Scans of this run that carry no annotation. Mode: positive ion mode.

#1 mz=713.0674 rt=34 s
179.041  1000 | 285.047  965 | 177.044  925 | 287.044  544 | 338.050  509 | 340.048  389 | 283.050  383 | 181.038  227 | 336.053  146 | 88.064  117

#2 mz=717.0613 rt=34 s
179.041  1000 | 287.044  927 | 181.038  572 | 285.047  525 | 340.048  421 | 289.041  420 | 177.044  393 | 342.045  354 | 338.050  218 | 344.042  107

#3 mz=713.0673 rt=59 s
285.046  1000 | 177.044  782 | 179.041  737 | 287.044  456 | 338.050  434 | 283.049  386 | 340.047  362 | 181.038  167 | 342.045  95 | 336.052  89

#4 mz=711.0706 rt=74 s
177.044  1000 | 285.047  960 | 283.050  681 | 179.041  638 | 338.050  595 | 336.053  314 | 287.044  225 | 340.047  188 | 88.064  106 | 230.047  78

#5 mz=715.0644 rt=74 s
179.041  1000 | 287.044  895 | 285.047  836 | 177.044  600 | 340.048  515 | 338.050  368 | 181.037  349 | 289.040  248 | 283.050  204 | 342.044  202

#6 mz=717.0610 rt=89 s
179.041  1000 | 287.044  965 | 285.047  573 | 181.038  559 | 340.047  478 | 289.041  461 | 177.043  396 | 342.044  394 | 338.050  218 | 283.049  112

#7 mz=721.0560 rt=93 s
181.038  1000 | 289.041  847 | 179.041  844 | 287.043  717 | 342.045  579 | 291.037  388 | 183.034  350 | 344.043  257 | 340.049  125 | 285.048  91

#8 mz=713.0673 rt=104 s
285.047  1000 | 179.041  920 | 177.043  792 | 287.043  542 | 338.050  530 | 340.047  427 | 283.049  424 | 181.038  200 | 336.053  154 | 88.064  115

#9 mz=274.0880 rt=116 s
137.046  1000 | 138.050  660 | 139.050  125 | 159.028  75

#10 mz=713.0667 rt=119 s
285.046  1000 | 179.040  966 | 177.043  807 | 287.043  615 | 338.050  544 | 283.049  455 | 340.047  454 | 181.037  211 | 336.053  147 | 88.063  120

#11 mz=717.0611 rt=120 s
179.040  1000 | 287.043  977 | 285.046  656 | 181.038  596 | 340.047  522 | 289.040  495 | 177.043  486 | 342.045  341 | 338.051  245 | 283.048  113

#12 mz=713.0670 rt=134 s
285.046  1000 | 179.040  969 | 177.043  922 | 287.043  570 | 338.050  531 | 340.047  446 | 283.050  420 | 181.037  241 | 336.053  143 | 88.063  118

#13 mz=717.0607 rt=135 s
179.040  1000 | 287.044  938 | 285.047  645 | 181.038  561 | 340.047  530 | 289.040  470 | 342.044  443 | 177.043  416 | 338.050  195 | 283.050  119

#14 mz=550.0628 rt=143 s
177.043  1000 | 283.050  512 | 179.041  503 | 338.049  480 | 285.046  218 | 336.054  182 | 357.264  132 | 168.972  122 | 197.117  119 | 82.111  118

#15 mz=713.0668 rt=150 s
177.043  1000 | 179.041  929 | 285.046  902 | 287.044  537 | 340.048  486 | 283.049  485 | 338.048  429 | 181.037  241 | 88.064  135 | 232.044  86

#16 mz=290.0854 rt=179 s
174.039  1000 | 205.996  685 | 249.985  283 | 221.992  194 | 290.086  67 | 152.057  56 | 237.986  45 | 162.981  40 | 175.042  35 | 94.089  32

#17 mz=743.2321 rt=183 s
174.039  1000 | 290.085  756 | 291.088  106 | 175.042  43 | 325.089  35 | 564.077  32 | 440.350  31 | 152.038  31 | 451.087  28

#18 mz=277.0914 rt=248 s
173.033  1000 | 191.044  497 | 132.007  271 | 219.039  223 | 156.007  145 | 132.991  139 | 174.037  51 | 150.017  48 | 192.045  40 | 174.019  38

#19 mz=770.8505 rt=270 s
226.952  1000 | 158.964  523 | 90.977  345 | 362.926  225 | 176.066  99 | 430.913  97 | 227.955  43 | 294.938  33 | 482.220  19 | 363.930  13

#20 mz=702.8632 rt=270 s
226.952  1000 | 158.964  483 | 90.977  375 | 362.926  187 | 176.066  99 | 430.911  59 | 227.955  49 | 294.939  33 | 363.929  17 | 91.928  16

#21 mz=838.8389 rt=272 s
226.952  1000 | 158.964  412 | 90.977  268 | 362.926  248 | 430.914  176 | 176.066  62 | 294.938  45 | 227.954  37 | 91.927  15 | 482.215  13

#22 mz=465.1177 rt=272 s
176.066  1000 | 329.143  199 | 397.131  128 | 177.069  69 | 194.023  49 | 330.143  20 | 398.134  20 | 91.928  17 | 329.179  17 | 282.815  14

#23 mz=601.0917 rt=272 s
176.066  1000 | 397.130  259 | 329.140  144 | 177.069  119 | 398.133  35 | 195.787  20 | 461.007  19

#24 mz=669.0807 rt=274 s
176.066  1000 | 397.130  296 | 329.144  167 | 194.023  133 | 329.996  53 | 398.134  35 | 654.248  34 | 427.343  30 | 365.995  29 | 195.839  28

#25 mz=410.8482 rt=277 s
122.924  1000 | 259.991  182 | 190.912  169 | 257.993  142 | 258.996  119 | 208.013  111 | 192.040  63 | 206.886  59 | 313.161  32 | 91.929  31

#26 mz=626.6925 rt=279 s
122.924  1000 | 206.886  788 | 290.847  480 | 563.552  28 | 106.039  28 | 430.120  26 | 198.881  24

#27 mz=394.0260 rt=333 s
296.048  1000 | 253.042  240 | 297.049  238 | 235.032  219 | 249.820  61 | 239.900  57 | 187.062  56 | 348.763  55 | 82.914  46

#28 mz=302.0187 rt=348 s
112.099  1000 | 217.028  248 | 302.019  165 | 99.092  128 | 130.966  63 | 172.029  57 | 171.993  46 | 186.044  45 | 230.034  45 | 162.009  43

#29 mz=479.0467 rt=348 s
302.019  1000 | 346.010  660 | 112.100  534 | 258.030  168 | 347.012  78 | 172.029  73 | 243.006  67 | 186.044  62 | 162.008  58 | 114.935  53

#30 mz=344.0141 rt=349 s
112.099  1000 | 300.023  500 | 215.032  213 | 170.034  141 | 301.029  119 | 184.050  104 | 160.013  101 | 210.028  86 | 228.003  76 | 241.011  73

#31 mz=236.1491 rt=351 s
236.149  1000 | 191.081  169 | 195.041  84 | 131.070  33 | 190.925  21

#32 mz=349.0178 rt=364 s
349.017  1000 | 233.043  956 | 305.027  603 | 261.037  421 | 199.050  196 | 259.022  191 | 207.975  176 | 159.006  139 | 187.001  135 | 306.030  126

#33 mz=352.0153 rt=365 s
237.036  1000 | 352.015  893 | 309.019  760 | 236.041  583 | 265.032  510 | 308.026  403 | 264.036  323 | 235.039  254 | 203.042  244 | 112.100  149

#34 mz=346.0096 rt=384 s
112.100  1000 | 302.018  550 | 217.027  188 | 186.044  89 | 172.029  85 | 162.008  80 | 346.009  75 | 229.999  68 | 243.005  62 | 212.025  55

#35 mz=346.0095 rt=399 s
112.100  1000 | 302.019  555 | 217.027  219 | 172.030  105 | 346.007  102 | 243.006  91 | 229.998  74 | 114.935  70 | 212.025  63 | 162.008  63

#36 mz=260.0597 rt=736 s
260.060  1000 | 200.987  216 | 172.992  195 | 118.041  155

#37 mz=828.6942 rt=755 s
264.268  1000 | 184.073  772 | 265.272  171 | 630.618  158 | 252.269  55 | 631.623  53 | 648.623  49 | 86.097  40 | 81.070  40 | 121.102  39

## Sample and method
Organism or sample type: Homo sapiens
MS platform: Q Exactive
Preparation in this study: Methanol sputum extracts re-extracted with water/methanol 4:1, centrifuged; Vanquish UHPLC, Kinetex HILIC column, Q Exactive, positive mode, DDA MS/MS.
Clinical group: cystic fibrosis
Method: HILIC positive DDA Q Exactive
Extract: methanol, then water/methanol 4:1
Material: sputum
Treatment: tobramycin
Dataset: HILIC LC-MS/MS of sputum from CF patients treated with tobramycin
